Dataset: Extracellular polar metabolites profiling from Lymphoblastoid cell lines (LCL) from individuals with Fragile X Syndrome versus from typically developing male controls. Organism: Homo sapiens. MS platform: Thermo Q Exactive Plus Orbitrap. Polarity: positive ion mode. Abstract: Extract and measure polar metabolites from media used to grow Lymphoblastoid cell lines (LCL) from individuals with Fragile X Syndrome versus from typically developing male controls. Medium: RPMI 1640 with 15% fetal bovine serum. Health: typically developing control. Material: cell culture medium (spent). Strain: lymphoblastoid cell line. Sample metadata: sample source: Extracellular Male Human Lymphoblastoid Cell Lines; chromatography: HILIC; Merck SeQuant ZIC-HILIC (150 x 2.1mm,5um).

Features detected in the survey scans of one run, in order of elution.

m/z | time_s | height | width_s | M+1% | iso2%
212.104 | 440 | 9.6e4 | 34 | - | -
190.119 | 440 | 9.3e4 | 10 | - | -
261.988 | 440 | 7.1e4 | 19 | - | -
226.071 | 440 | 7.0e4 | 11 | - | -
290.102 | 440 | 6.7e4 | 23 | - | -
210.017 | 440 | 6.2e4 | 10 | - | -
219.071 | 440 | 6.1e4 | 11 | - | -
81.058 | 440 | 5.6e4 | 46 | - | -
183.149 | 440 | 5.1e4 | 11 | - | -
240.142 | 440 | 4.9e4 | 32 | - | -
184.206 | 440 | 4.8e4 | 45 | - | -
140.037 | 440 | 4.4e4 | 11 | - | -
155.090 | 440 | 3.5e4 | 16 | - | -
386.146 | 442 | 3.2e5 | 11 | - | -
147.022 | 442 | 2.7e5 | 14 | - | -
242.066 | 442 | 2.0e5 | 10 | - | -
102.055 | 442 | 8.9e4 | 16 | - | -
213.094 | 442 | 8.6e4 | 33 | - | -
518.151 | 442 | 8.0e4 | 10 | - | -
176.105 | 442 | 7.8e4 | 10 | - | -
99.044 | 442 | 7.0e4 | 30 | - | -
178.107 | 442 | 6.0e4 | 49 | - | -
140.034 | 442 | 5.1e4 | 10 | - | -
200.201 | 442 | 4.8e4 | 37 | - | -
145.097 | 442 | 4.2e4 | 20 | - | -
226.082 | 443 | 2.1e5 | 13 | - | -
156.102 | 443 | 1.5e5 | 17 | - | -
169.036 | 443 | 1.3e5 | 10 | - | -
279.118 | 443 | 1.1e5 | 9 | - | -
75.027 | 443 | 8.5e4 | 10 | - | -
226.107 | 443 | 7.5e4 | 27 | - | -
385.150 | 443 | 6.9e4 | 10 | - | -
199.082 | 443 | 6.7e4 | 7 | - | -
170.100 | 443 | 6.2e4 | 11 | - | -
109.029 | 443 | 5.6e4 | 16 | - | -
193.064 | 443 | 4.7e4 | 7 | - | -
198.124 | 443 | 4.3e4 | 19 | - | -
384.149 | 443 | 4.2e4 | 10 | - | -
230.102 | 443 | 4.1e4 | 9 | - | -
98.984 | 445 | 6.7e4 | 30 | - | -
167.118 | 445 | 6.4e4 | 46 | - | -
429.207 | 445 | 5.3e4 | 7 | - | -
302.070 | 445 | 5.1e4 | 7 | - | -
113.060 | 445 | 4.1e4 | 14 | - | -
113.104 | 445 | 4.0e4 | 19 | - | -
237.196 | 445 | 3.9e4 | 13 | - | -
416.193 | 446 | 3.2e5 | 10 | - | -
191.058 | 446 | 2.6e5 | 16 | - | -
419.138 | 446 | 1.0e5 | 11 | - | -
160.060 | 446 | 6.6e4 | 13 | - | -
263.985 | 446 | 5.1e4 | 11 | - | -
246.108 | 446 | 5.1e4 | 10 | - | -
127.050 | 448 | 1.5e5 | 13 | - | -
247.057 | 448 | 1.5e5 | 10 | - | -
206.068 | 448 | 4.3e4 | 10 | - | -
127.100 | 448 | 3.6e4 | 14 | - | -
188.107 | 448 | 3.1e4 | 13 | - | -
256.092 | 449 | 1.1e5 | 14 | - | -
146.060 | 449 | 8.1e4 | 29 | - | -
159.051 | 449 | 6.7e4 | 14 | - | -
147.076 | 449 | 6.6e4 | 22 | - | -
113.112 | 449 | 5.5e4 | 24 | - | -
81.034 | 449 | 5.0e4 | 24 | - | -
210.079 | 449 | 4.3e4 | 9 | - | -
317.103 | 449 | 4.1e4 | 6 | - | -
194.111 | 449 | 2.9e4 | 10 | - | -
342.044 | 450 | 1.6e5 | 14 | - | -
663.452 | 450 | 4.0e4 | 12 | - | -
276.144 | 452 | 1.4e5 | 12 | - | -
205.061 | 452 | 1.3e5 | 17 | - | -
719.057 | 452 | 9.8e4 | 12 | - | -
395.047 | 452 | 8.3e4 | 13 | - | -
605.062 | 452 | 5.8e4 | 7 | - | -
289.041 | 452 | 4.4e4 | 10 | - | -
117.111 | 452 | 3.7e4 | 13 | - | -
711.069 | 453 | 3.6e5 | 14 | - | -
448.050 | 453 | 2.4e5 | 13 | - | -
177.043 | 453 | 2.2e5 | 14 | - | -
179.040 | 453 | 2.2e5 | 13 | - | -
87.044 | 453 | 1.0e5 | 32 | - | -
269.211 | 453 | 5.0e4 | 26 | - | -
190.082 | 453 | 4.2e4 | 12 | - | -
552.058 | 453 | 3.7e4 | 10 | - | -
713.066 | 455 | 4.5e5 | 13 | - | -
446.053 | 455 | 3.9e5 | 13 | - | -
340.047 | 455 | 3.7e5 | 13 | - | -
444.056 | 455 | 3.3e5 | 12 | - | -
497.059 | 455 | 2.9e5 | 13 | - | -
183.086 | 455 | 2.7e5 | 10 | - | -
129.055 | 455 | 2.4e5 | 13 | - | -
336.053 | 455 | 2.3e5 | 14 | - | -
717.060 | 455 | 2.1e5 | 14 | - | -
285.046 | 455 | 1.9e5 | 14 | - | -
391.053 | 455 | 1.5e5 | 12 | - | -
393.050 | 455 | 1.5e5 | 13 | - | -
442.059 | 455 | 1.4e5 | 12 | - | -
503.050 | 455 | 1.3e5 | 13 | - | -
283.049 | 455 | 1.3e5 | 13 | - | -
287.060 | 455 | 1.3e5 | 12 | - | -
264.107 | 455 | 1.3e5 | 13 | - | -
83.050 | 455 | 1.1e5 | 20 | - | -
147.065 | 455 | 1.1e5 | 16 | - | -
165.076 | 455 | 1.0e5 | 12 | - | -
450.047 | 455 | 9.9e4 | 13 | - | -
373.150 | 455 | 9.8e4 | 10 | - | -
495.062 | 455 | 9.7e4 | 12 | - | -
304.086 | 455 | 8.3e4 | 13 | - | -
389.056 | 455 | 8.2e4 | 12 | - | -
163.133 | 455 | 5.4e4 | 23 | - | -
707.074 | 455 | 4.0e4 | 10 | - | -
554.056 | 455 | 4.0e4 | 6 | - | -
344.041 | 455 | 3.8e4 | 7 | - | -
658.065 | 455 | 3.0e4 | 9 | - | -
338.050 | 456 | 4.1e5 | 13 | - | -
715.063 | 456 | 3.8e5 | 13 | - | -
499.056 | 456 | 3.3e5 | 13 | - | -
501.053 | 456 | 2.6e5 | 13 | - | -
262.128 | 456 | 2.4e5 | 12 | - | -
709.072 | 456 | 1.9e5 | 13 | - | -
111.044 | 456 | 1.5e5 | 17 | - | -
287.044 | 456 | 1.3e5 | 12 | - | -
181.037 | 456 | 7.1e4 | 13 | - | -
417.212 | 456 | 5.3e4 | 13 | - | -
173.056 | 456 | 5.2e4 | 9 | - | -
760.219 | 456 | 5.0e4 | 9 | - | -
607.058 | 456 | 4.4e4 | 10 | - | -
137.071 | 456 | 3.6e4 | 10 | - | -
418.208 | 458 | 1.8e5 | 14 | 23 | -
192.086 | 458 | 5.8e4 | 17 | - | -
120.056 | 458 | 4.8e4 | 19 | - | -
474.312 | 458 | 3.2e4 | 7 | - | -
167.082 | 458 | 3.0e4 | 10 | - | -
137.046 | 459 | 5.7e4 | 33 | - | -
159.076 | 459 | 4.1e4 | 9 | - | -
252.107 | 460 | 3.4e5 | 7 | - | -
282.118 | 460 | 3.3e5 | 16 | 14 | -
264.053 | 460 | 2.5e5 | 23 | - | -
80.948 | 460 | 1.9e5 | 39 | - | -
332.117 | 460 | 1.4e5 | 17 | - | -
212.085 | 460 | 9.5e4 | 22 | - | -
208.118 | 460 | 9.3e4 | 4 | - | -
388.161 | 460 | 4.7e4 | 14 | - | -
255.133 | 460 | 4.3e4 | 9 | - | -
416.193 | 462 | 4.9e5 | 7 | 19 | -
337.160 | 462 | 2.7e5 | 7 | - | -
283.140 | 462 | 2.5e5 | 10 | - | -
415.196 | 462 | 1.4e5 | 6 | - | -
265.103 | 462 | 1.1e5 | 6 | - | -
248.113 | 462 | 1.0e5 | 11 | - | -
282.064 | 462 | 1.0e5 | 16 | - | -
133.061 | 462 | 8.3e4 | 7 | - | -
188.103 | 462 | 7.4e4 | 12 | - | -
182.033 | 462 | 6.7e4 | 27 | - | -
698.327 | 462 | 5.6e4 | 12 | - | -
141.006 | 462 | 5.5e4 | 24 | - | -
241.032 | 462 | 4.9e4 | 16 | - | -
219.097 | 462 | 4.6e4 | 10 | - | -
104.037 | 462 | 4.3e4 | 20 | - | -
130.164 | 462 | 3.5e4 | 22 | - | -
89.073 | 462 | 3.3e4 | 13 | - | -
414.177 | 463 | 4.9e5 | 7 | 19 | -
413.181 | 463 | 1.4e5 | 9 | - | -
142.074 | 463 | 1.1e5 | 14 | - | -
244.118 | 463 | 1.1e5 | 7 | - | -
82.945 | 463 | 8.0e4 | 10 | - | -
88.079 | 463 | 5.3e4 | 12 | - | -
121.029 | 463 | 4.5e4 | 10 | - | -
83.086 | 463 | 4.1e4 | 17 | - | -
284.196 | 465 | 2.1e5 | 9 | - | -
164.067 | 465 | 1.7e5 | 27 | - | -
149.060 | 465 | 9.5e4 | 63 | - | -
428.275 | 465 | 8.8e4 | 10 | - | -
355.170 | 465 | 8.7e4 | 10 | - | -
169.097 | 465 | 6.1e4 | 14 | - | -
354.076 | 466 | 1.2e5 | 11 | - | -
309.041 | 466 | 1.1e5 | 9 | - | -
288.118 | 466 | 8.6e4 | 9 | - | -
128.082 | 466 | 8.1e4 | 23 | - | -
101.060 | 466 | 7.5e4 | 55 | - | -
157.170 | 466 | 7.4e4 | 11 | - | -
314.145 | 466 | 7.3e4 | 10 | - | -
217.979 | 466 | 6.3e4 | 17 | - | -
89.060 | 466 | 5.8e4 | 45 | - | -
233.063 | 468 | 3.9e5 | 9 | - | -
405.189 | 468 | 2.9e5 | 13 | - | -
241.129 | 468 | 2.8e5 | 16 | - | -
303.118 | 468 | 1.7e5 | 13 | - | -
286.089 | 468 | 1.3e5 | 10 | - | -
392.120 | 468 | 1.3e5 | 7 | - | -
241.118 | 468 | 1.1e5 | 9 | - | -
114.128 | 468 | 1.1e5 | 17 | - | -
415.210 | 468 | 1.0e5 | 13 | - | -
314.084 | 468 | 1.0e5 | 13 | - | -
215.139 | 468 | 7.7e4 | 23 | - | -
172.072 | 468 | 7.7e4 | 10 | - | -
246.112 | 468 | 7.7e4 | 11 | - | -
74.099 | 468 | 7.5e4 | 11 | - | -
190.144 | 468 | 6.8e4 | 7 | - | -
212.212 | 468 | 6.7e4 | 55 | - | -
304.100 | 468 | 6.4e4 | 10 | - | -
76.076 | 468 | 6.4e4 | 14 | - | -
201.087 | 468 | 5.1e4 | 13 | - | -
292.102 | 469 | 4.0e5 | 14 | - | -
286.139 | 469 | 2.1e5 | 17 | - | -
115.964 | 469 | 1.6e5 | 30 | - | -
140.071 | 469 | 1.2e5 | 14 | - | -
234.097 | 469 | 1.2e5 | 21 | - | -
403.425 | 469 | 6.3e4 | 14 | - | -
141.102 | 469 | 6.0e4 | 53 | - | -
158.986 | 471 | 3.7e5 | 28 | - | -
244.079 | 471 | 3.5e5 | 20 | - | -
351.158 | 471 | 3.4e5 | 11 | 19 | -
180.086 | 471 | 3.4e5 | 34 | - | -
191.102 | 471 | 2.5e5 | 9 | - | -
950.707 | 471 | 1.9e5 | 10 | 90 | -
495.075 | 471 | 1.7e5 | 13 | - | -
951.153 | 471 | 1.5e5 | 14 | - | -
306.030 | 471 | 1.5e5 | 13 | - | -
211.962 | 471 | 1.3e5 | 13 | - | -
227.100 | 471 | 1.2e5 | 10 | - | -
199.015 | 471 | 1.1e5 | 23 | - | -
128.954 | 471 | 1.0e5 | 10 | - | -
216.981 | 471 | 1.0e5 | 47 | - | -
181.014 | 471 | 9.9e4 | 23 | - | -
494.078 | 471 | 6.7e4 | 6 | - | -
254.984 | 471 | 6.6e4 | 9 | - | -
117.960 | 471 | 6.5e4 | 11 | - | -
125.038 | 471 | 5.8e4 | 11 | - | -
88.095 | 471 | 5.0e4 | 55 | - | -
519.370 | 471 | 4.9e4 | 17 | - | -
149.082 | 471 | 4.2e4 | 14 | - | -
190.107 | 472 | 4.6e5 | 17 | - | -
950.930 | 472 | 3.3e5 | 16 | - | -
294.118 | 472 | 2.3e5 | 10 | - | -
951.265 | 472 | 1.9e5 | 9 | - | -
488.177 | 472 | 1.3e5 | 7 | - | -
759.215 | 472 | 1.1e5 | 14 | - | -
199.056 | 472 | 1.1e5 | 9 | - | -
406.131 | 472 | 9.4e4 | 11 | - | -
204.098 | 472 | 8.8e4 | 10 | - | -
382.151 | 472 | 8.5e4 | 16 | - | -
146.092 | 472 | 8.3e4 | 13 | - | -
161.092 | 472 | 8.2e4 | 7 | - | -
216.007 | 473 | 2.4e5 | 10 | - | -
383.115 | 473 | 1.7e5 | 20 | - | -
172.985 | 473 | 1.2e5 | 11 | - | -
179.118 | 473 | 1.1e5 | 26 | - | -
189.087 | 473 | 9.4e4 | 13 | - | -
578.153 | 473 | 8.7e4 | 7 | - | -
141.066 | 473 | 7.9e4 | 19 | - | -
931.925 | 473 | 7.7e4 | 14 | - | -
124.024 | 473 | 7.1e4 | 9 | - | -
179.037 | 475 | 3.4e5 | 10 | - | -
251.017 | 475 | 2.1e5 | 10 | - | -
98.060 | 475 | 1.6e5 | 26 | - | -
206.991 | 475 | 1.4e5 | 9 | - | -
194.093 | 475 | 1.2e5 | 11 | - | -
190.051 | 475 | 1.2e5 | 16 | - | -
132.070 | 476 | 4.5e5 | 7 | - | -
140.986 | 476 | 4.3e5 | 28 | - | -
273.108 | 476 | 4.0e5 | 11 | - | -
188.066 | 476 | 3.7e5 | 11 | - | -
365.105 | 476 | 2.4e5 | 26 | - | -
221.063 | 476 | 2.3e5 | 14 | - | -
602.189 | 476 | 2.2e5 | 16 | - | -
216.066 | 476 | 2.1e5 | 18 | - | -
335.094 | 476 | 2.0e5 | 13 | - | -
261.121 | 476 | 1.7e5 | 13 | - | -
96.056 | 476 | 1.7e5 | 16 | - | -
307.099 | 476 | 1.4e5 | 14 | - | -
115.095 | 476 | 8.1e4 | 63 | - | -
168.065 | 476 | 7.8e4 | 14 | - | -
684.201 | 476 | 6.7e4 | 66 | - | -
141.983 | 478 | 2.5e5 | 24 | - | -
950.819 | 478 | 2.3e5 | 20 | - | -
281.029 | 478 | 2.1e5 | 19 | - | -
579.150 | 478 | 1.7e5 | 16 | - | -
951.375 | 478 | 1.6e5 | 9 | - | -
218.045 | 478 | 1.5e5 | 9 | - | -
259.140 | 478 | 1.0e5 | 11 | - | -
468.082 | 478 | 8.4e4 | 10 | - | -
291.118 | 479 | 3.6e5 | 18 | - | -
156.042 | 479 | 2.5e5 | 17 | - | -
263.017 | 479 | 1.5e5 | 9 | - | -
531.350 | 479 | 8.2e4 | 10 | - | -
500.177 | 480 | 2.2e5 | 13 | - | -
252.144 | 480 | 8.3e4 | 66 | - | -
406.079 | 482 | 1.6e5 | 17 | - | -
153.102 | 482 | 1.5e5 | 128 | - | -
89.108 | 482 | 1.2e5 | 28 | - | -
320.114 | 482 | 1.2e5 | 10 | - | -
272.033 | 482 | 1.1e5 | 10 | - | -
171.087 | 482 | 9.3e4 | 9 | - | -
164.092 | 483 | 4.7e5 | 14 | - | -
165.051 | 483 | 3.1e5 | 27 | - | -
270.038 | 483 | 2.8e5 | 11 | - | -
389.166 | 483 | 1.7e5 | 14 | - | -
239.148 | 483 | 9.5e4 | 73 | - | -
468.140 | 485 | 3.7e5 | 14 | - | -
221.018 | 485 | 3.4e5 | 10 | - | -
386.145 | 485 | 3.1e5 | 28 | - | -
343.054 | 485 | 3.0e5 | 7 | - | -
115.050 | 485 | 3.0e5 | 13 | - | -
211.028 | 485 | 2.6e5 | 17 | - | -
184.073 | 485 | 2.0e5 | 16 | - | -
127.039 | 485 | 2.0e5 | 20 | - | -
184.045 | 485 | 1.3e5 | 18 | - | -
259.107 | 485 | 1.2e5 | 11 | - | -
170.032 | 486 | 3.7e5 | 14 | - | -
253.023 | 486 | 3.2e5 | 18 | - | -
145.049 | 486 | 2.2e5 | 23 | - | -
97.029 | 486 | 1.7e5 | 23 | - | -
389.178 | 486 | 1.5e5 | 11 | - | -
446.159 | 486 | 1.1e5 | 11 | - | -
343.164 | 488 | 4.5e5 | 16 | - | -
132.093 | 488 | 4.1e5 | 10 | - | -
174.076 | 488 | 2.3e5 | 8 | - | -
804.345 | 488 | 2.0e5 | 13 | - | -
87.079 | 488 | 1.9e5 | 13 | - | -
324.116 | 488 | 1.3e5 | 7 | - | -
198.097 | 489 | 4.2e5 | 25 | - | -
229.129 | 489 | 3.0e5 | 16 | - | -
254.020 | 489 | 2.5e5 | 10 | - | -
143.154 | 489 | 2.4e5 | 133 | - | -
186.222 | 489 | 1.4e5 | 30 | - | -
302.134 | 490 | 4.6e5 | 11 | - | -
230.095 | 490 | 3.3e5 | 17 | - | -
82.053 | 490 | 2.4e5 | 8 | - | -
367.065 | 490 | 1.7e5 | 10 | - | -
255.018 | 490 | 1.6e5 | 10 | - | -
144.065 | 492 | 3.7e5 | 40 | - | -
380.047 | 492 | 2.9e5 | 24 | - | -
217.129 | 492 | 2.3e5 | 10 | - | -
269.062 | 492 | 1.6e5 | 14 | - | -
358.065 | 493 | 4.8e5 | 20 | - | -
184.108 | 493 | 3.8e5 | 16 | - | -
96.045 | 493 | 2.9e5 | 48 | - | -
131.118 | 493 | 2.6e5 | 85 | - | -
246.018 | 493 | 2.5e5 | 17 | - | -
189.087 | 493 | 1.7e5 | 10 | - | -
107.061 | 495 | 4.0e5 | 18 | - | -
359.062 | 495 | 2.0e5 | 16 | - | -
416.373 | 496 | 2.3e5 | 11 | - | -
152.070 | 496 | 1.6e5 | 20 | - | -
95.013 | 497 | 3.5e5 | 13 | - | -
200.033 | 497 | 3.5e5 | 16 | - | -
169.986 | 497 | 3.2e5 | 11 | - | -
350.062 | 497 | 2.9e5 | 11 | - | -
360.060 | 497 | 2.9e5 | 16 | - | -
337.096 | 497 | 2.4e5 | 21 | - | -
372.044 | 497 | 1.6e5 | 11 | - | -
153.066 | 497 | 1.5e5 | 36 | - | -
351.060 | 499 | 4.0e5 | 14 | - | -
495.133 | 499 | 3.7e5 | 8 | - | -
182.081 | 499 | 2.8e5 | 14 | - | -
81.034 | 499 | 2.2e5 | 8 | - | -
210.072 | 499 | 2.0e5 | 18 | - | -
539.097 | 499 | 1.5e5 | 8 | - | -
111.044 | 500 | 3.6e5 | 14 | - | -
140.070 | 500 | 3.1e5 | 10 | - | -
85.052 | 500 | 2.8e5 | 10 | - | -
225.123 | 500 | 2.4e5 | 17 | - | -
120.081 | 500 | 2.0e5 | 13 | - | -
83.050 | 502 | 3.4e5 | 11 | - | -
152.051 | 502 | 2.5e5 | 20 | - | -
147.055 | 502 | 2.1e5 | 14 | - | -
166.086 | 502 | 1.7e5 | 21 | - | -
335.049 | 503 | 4.9e5 | 13 | - | -
373.042 | 503 | 3.6e5 | 7 | - | -
293.145 | 503 | 3.2e5 | 13 | - | -
212.100 | 503 | 3.1e5 | 11 | - | -
82.066 | 503 | 2.7e5 | 20 | - | -
337.044 | 503 | 2.1e5 | 13 | - | -
193.058 | 503 | 2.0e5 | 23 | - | -
160.108 | 503 | 1.9e5 | 10 | - | -
103.087 | 505 | 4.8e5 | 18 | - | -
157.074 | 505 | 4.7e5 | 51 | - | -
255.097 | 505 | 3.1e5 | 31 | - | -
230.007 | 505 | 2.0e5 | 11 | - | -
109.076 | 505 | 1.9e5 | 43 | - | -
238.118 | 505 | 1.7e5 | 7 | - | -
124.076 | 505 | 1.2e5 | 11 | - | -
74.024 | 506 | 3.9e5 | 17 | - | -
186.017 | 506 | 3.0e5 | 14 | - | -
97.040 | 506 | 2.0e5 | 23 | - | -
235.080 | 506 | 1.7e5 | 21 | - | -
295.113 | 506 | 1.5e5 | 11 | - | -
134.058 | 506 | 1.2e5 | 9 | - | -
100.040 | 506 | 1.0e5 | 27 | - | -
127.087 | 507 | 2.0e5 | 13 | - | -
359.090 | 507 | 1.9e5 | 9 | - | -
156.083 | 507 | 1.8e5 | 10 | - | -
140.126 | 507 | 1.7e5 | 10 | - | -
72.045 | 507 | 1.0e5 | 32 | - | -
165.102 | 507 | 9.0e4 | 29 | - | -
382.042 | 507 | 8.8e4 | 6 | - | -
402.127 | 507 | 8.4e4 | 7 | - | -
129.139 | 507 | 7.4e4 | 48 | - | -
485.289 | 507 | 7.3e4 | 13 | - | -
357.031 | 509 | 3.1e5 | 11 | - | -
